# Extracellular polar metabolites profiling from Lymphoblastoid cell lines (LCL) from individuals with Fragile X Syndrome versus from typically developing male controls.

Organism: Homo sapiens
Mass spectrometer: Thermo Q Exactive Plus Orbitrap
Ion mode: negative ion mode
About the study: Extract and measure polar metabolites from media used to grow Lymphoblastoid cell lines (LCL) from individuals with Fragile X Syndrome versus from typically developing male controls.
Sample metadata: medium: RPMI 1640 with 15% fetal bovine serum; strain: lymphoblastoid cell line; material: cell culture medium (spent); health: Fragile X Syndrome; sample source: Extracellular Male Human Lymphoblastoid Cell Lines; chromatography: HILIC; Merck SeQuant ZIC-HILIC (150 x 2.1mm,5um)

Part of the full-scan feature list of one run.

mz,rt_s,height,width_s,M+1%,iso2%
534.961,563,1.3e5,9,31,57
226.929,563,5.3e4,10,-,-
151.983,564,3.1e5,12,-,-
185.931,564,2.8e5,9,-,-
132.905,564,2.5e5,9,-,-
251.910,564,2.1e5,9,-,-
141.959,564,1.8e5,9,-,-
276.941,564,1.1e5,8,-,-
204.942,564,8.0e4,9,-,-
240.015,564,6.5e4,12,-,-
117.996,564,6.3e4,12,-,-
115.902,564,4.9e4,10,-,-
162.957,564,4.4e4,23,-,-
191.019,566,1.4e5,10,-,-
193.035,566,1.3e5,13,-,-
74.006,566,8.8e4,10,-,-
225.089,566,8.6e4,4,-,-
133.059,566,7.9e4,10,-,-
158.035,566,6.3e4,7,-,-
237.089,566,5.2e4,4,-,-
226.073,566,4.8e4,10,-,-
155.035,566,4.6e4,6,-,-
140.045,566,4.4e4,7,-,-
164.082,566,4.4e4,12,-,-
380.957,566,9.4e4,6,-,-
358.975,567,2.1e5,6,7,12
216.853,567,1.3e5,6,-,-
456.953,567,5.7e4,6,-,-
478.935,567,5.4e4,4,-,-
124.006,567,5.0e4,12,-,-
328.937,567,4.1e4,4,-,-
274.872,567,2.3e5,4,-,-
336.994,567,2.1e5,5,6,8
456.847,569,4.4e4,7,-,-
356.862,569,4.0e4,6,-,-
454.839,569,4.7e4,6,-,-
490.891,569,4.1e4,7,-,-
303.083,572,1.8e5,10,-,-
96.959,572,1.4e5,6,-,-
103.002,572,7.5e4,17,-,-
164.115,572,4.7e4,77,-,-
81.044,573,3.4e5,74,-,-
108.019,573,2.7e5,6,-,-
98.972,573,2.4e5,6,-,-
111.055,573,1.4e5,49,-,-
135.030,573,1.0e5,6,-,-
166.061,573,1.0e5,4,-,-
228.089,573,9.3e4,3,-,-
205.072,573,8.0e4,4,-,-
230.104,573,5.9e4,3,-,-
232.084,573,4.0e4,4,-,-
176.926,574,8.2e4,7,-,-
390.900,576,2.2e5,19,-,-
80.962,576,1.9e5,16,-,-
534.805,576,1.2e5,20,-,-
488.878,576,1.0e5,14,-,-
135.944,576,9.0e4,19,-,-
276.861,576,8.2e4,13,9,-
398.886,576,7.1e4,17,-,-
586.855,576,5.6e4,9,-,-
78.980,576,5.5e4,7,-,-
110.999,576,4.9e4,45,-,-
91.039,576,4.4e4,16,-,-
71.012,577,1.7e5,10,-,-
198.917,577,1.7e5,65,-,-
118.950,577,1.6e5,23,-,-
163.024,577,1.0e5,19,-,-
136.961,577,7.8e4,17,-,-
170.899,577,7.3e4,19,-,-
78.935,577,5.9e4,14,-,-
595.145,577,5.7e4,17,-,-
136.948,577,4.8e4,20,-,-
92.994,577,4.7e4,12,-,-
141.066,577,4.5e4,25,-,-
91.029,579,4.0e5,10,-,-
132.029,579,2.8e5,17,-,-
196.950,579,2.0e5,17,-,-
436.828,579,1.6e5,18,10,-
172.062,579,1.6e5,6,-,-
93.008,579,1.4e5,10,-,-
316.869,579,8.4e4,12,-,-
72.992,579,7.8e4,19,-,-
412.870,579,7.7e4,27,-,-
131.045,579,6.8e4,17,-,-
416.851,579,6.2e4,7,-,-
447.818,579,6.0e4,26,-,-
165.077,579,5.6e4,16,-,-
143.034,579,5.2e4,23,-,-
241.084,579,5.2e4,3,-,-
78.952,579,5.0e4,14,-,-
254.067,579,5.0e4,10,-,-
100.003,579,4.9e4,13,-,-
164.071,579,4.2e4,26,-,-
610.800,579,1.2e5,16,-,-
412.882,580,3.3e5,26,-,-
230.996,580,5.8e4,10,-,-
298.858,580,5.2e4,10,-,-
140.034,580,4.9e4,12,-,-
416.842,580,4.8e4,9,-,-
78.980,580,4.7e4,12,-,-
514.825,580,4.5e4,12,-,-
232.939,580,4.5e4,13,-,-
556.787,580,4.3e4,23,-,-
259.858,580,4.2e4,6,-,-
71.012,582,1.8e5,12,-,-
181.071,582,1.1e5,22,-,-
333.059,582,7.6e4,12,8,-
179.047,582,5.4e4,9,-,-
630.819,582,4.9e4,28,-,-
238.977,583,1.2e5,8,-,-
446.821,583,6.9e4,23,-,-
424.165,583,4.9e4,25,-,-
168.990,583,4.1e4,9,-,-
141.018,585,1.4e5,19,-,-
78.960,585,9.1e4,9,-,-
510.860,585,6.7e4,23,-,-
182.996,586,1.1e5,27,-,-
326.188,586,1.0e5,29,-,-
532.843,586,1.0e5,29,-,-
110.974,586,5.4e4,29,-,-
165.018,586,5.0e4,26,-,-
96.976,586,4.9e4,9,-,-
294.872,586,4.5e4,7,-,-
131.035,587,4.0e5,7,-,-
311.169,587,2.6e5,32,21,-
96.959,587,2.1e5,20,-,-
434.864,587,1.4e5,46,-,-
265.148,587,1.1e5,28,-,-
177.040,587,7.4e4,23,-,-
200.057,587,6.6e4,9,-,-
142.040,587,5.2e4,7,-,-
201.037,587,4.7e4,12,-,-
269.115,587,4.4e4,4,-,-
401.069,587,4.3e4,12,14,-
135.029,587,4.1e4,9,-,-
334.880,589,3.6e5,26,-,-
423.161,589,2.2e5,23,-,-
176.889,589,2.0e5,20,-,-
125.023,589,1.9e5,20,-,-
225.061,589,1.5e5,15,-,-
96.965,589,1.2e5,6,-,-
99.007,589,1.1e5,23,-,-
409.146,589,1.0e5,19,24,-
299.015,589,7.3e4,13,-,-
131.045,589,6.6e4,10,-,-
437.177,589,5.8e4,22,-,-
239.077,589,5.2e4,11,-,-
454.839,589,4.9e4,30,-,-
97.057,589,4.4e4,9,-,-
236.902,590,2.6e5,17,-,-
277.033,590,1.6e5,13,3,-
297.153,590,9.7e4,19,-,-
159.029,590,9.4e4,24,-,-
170.996,590,7.9e4,35,-,-
395.130,590,4.5e4,14,14,-
119.034,590,4.5e4,20,-,-
339.200,591,1.4e5,28,-,-
198.892,592,3.6e5,17,-,-
278.981,592,2.2e5,10,7,-
336.887,592,1.5e5,55,-,-
180.882,592,9.5e4,22,-,-
354.839,592,7.4e4,13,23,-
314.880,592,6.2e4,17,-,-
554.825,592,4.9e4,36,-,-
196.884,593,1.1e5,13,-,-
298.818,593,4.3e4,19,-,-
232.046,595,1.4e5,13,-,-
179.064,595,8.0e4,10,-,-
96.972,595,7.5e4,7,-,-
220.976,595,6.8e4,16,-,-
356.862,595,4.6e4,45,-,-
494.001,595,4.3e4,19,-,-
152.985,596,2.2e5,14,-,-
174.946,596,2.1e5,59,-,-
294.825,596,6.6e4,13,6,-
214.035,597,3.5e5,17,-,-
297.820,597,2.0e5,20,-,-
331.972,598,4.5e4,14,-,-
186.078,599,3.7e5,9,-,-
105.045,599,3.7e5,22,-,-
175.062,599,3.2e5,19,-,-
162.066,599,2.6e5,20,-,-
289.104,599,2.3e5,12,13,-
121.040,599,2.2e5,23,-,-
202.073,599,2.2e5,20,-,-
187.062,599,2.2e5,22,-,-
149.046,599,2.0e5,20,-,-
198.078,599,2.0e5,20,-,-
144.056,599,2.0e5,19,-,-
119.024,599,2.0e5,10,-,-
160.051,599,2.0e5,20,-,-
173.046,599,2.0e5,20,-,-
133.040,599,1.9e5,9,-,-
146.035,599,1.8e5,20,-,-
214.073,599,1.7e5,9,-,-
216.089,599,1.7e5,7,-,-
116.024,599,1.5e5,22,-,-
184.062,599,1.5e5,22,-,-
210.078,599,1.4e5,20,-,-
225.089,599,1.4e5,7,-,-
